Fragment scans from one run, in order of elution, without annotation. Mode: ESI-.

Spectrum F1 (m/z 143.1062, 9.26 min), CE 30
75.9124 : 19
88.7796 : 21
111.3685 : 18
121.4739 : 18
143.1062 : 100

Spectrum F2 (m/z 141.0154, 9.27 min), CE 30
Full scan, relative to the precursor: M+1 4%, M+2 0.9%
95.7986 : 100
122.1948 : 100

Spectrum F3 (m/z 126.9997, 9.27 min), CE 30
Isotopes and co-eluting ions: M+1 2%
103.5569 : 100

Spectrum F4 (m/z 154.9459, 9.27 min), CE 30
72.9915 : 13
73.0278 : 1
94.9791 : 2
154.9458 : 100

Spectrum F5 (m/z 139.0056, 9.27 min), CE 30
84.3357 : 4
96.9585 : 100
109.8298 : 4
139.0054 : 30

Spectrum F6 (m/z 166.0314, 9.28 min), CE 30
87.1982 : 100

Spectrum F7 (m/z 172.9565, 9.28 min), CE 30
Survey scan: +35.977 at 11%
76.9685 : 2
94.9789 : 1
154.9156 : 1
154.9458 : 100
172.9566 : 19

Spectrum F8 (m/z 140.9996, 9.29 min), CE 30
85.3111 : 89
104.7254 : 89
124.7844 : 100

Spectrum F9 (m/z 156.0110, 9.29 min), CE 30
78.9719 : 2
79.9797 : 4
92.0490 : 51
130.1386 : 1
156.0110 : 100

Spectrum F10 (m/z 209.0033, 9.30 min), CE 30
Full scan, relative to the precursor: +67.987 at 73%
105.9499 : 3
126.9997 : 100
141.0158 : 17
149.1052 : 3
163.0728 : 3
166.9822 : 4
184.1401 : 3
191.0553 : 4
201.8932 : 4

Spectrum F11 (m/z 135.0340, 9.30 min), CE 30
76.9686 : 82
100.7019 : 100
120.9725 : 87

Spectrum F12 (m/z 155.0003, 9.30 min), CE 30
72.9915 : 100
73.0278 : 16
83.0149 : 9
84.1146 : 10
155.0004 : 11

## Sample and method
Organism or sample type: Homo sapiens
MS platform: Thermo Q Exactive Plus Orbitrap
Sample: time: time point 6; method: CSH, negative mode; material: jejunum lumen supernatant; factor: Time point 6
Dataset: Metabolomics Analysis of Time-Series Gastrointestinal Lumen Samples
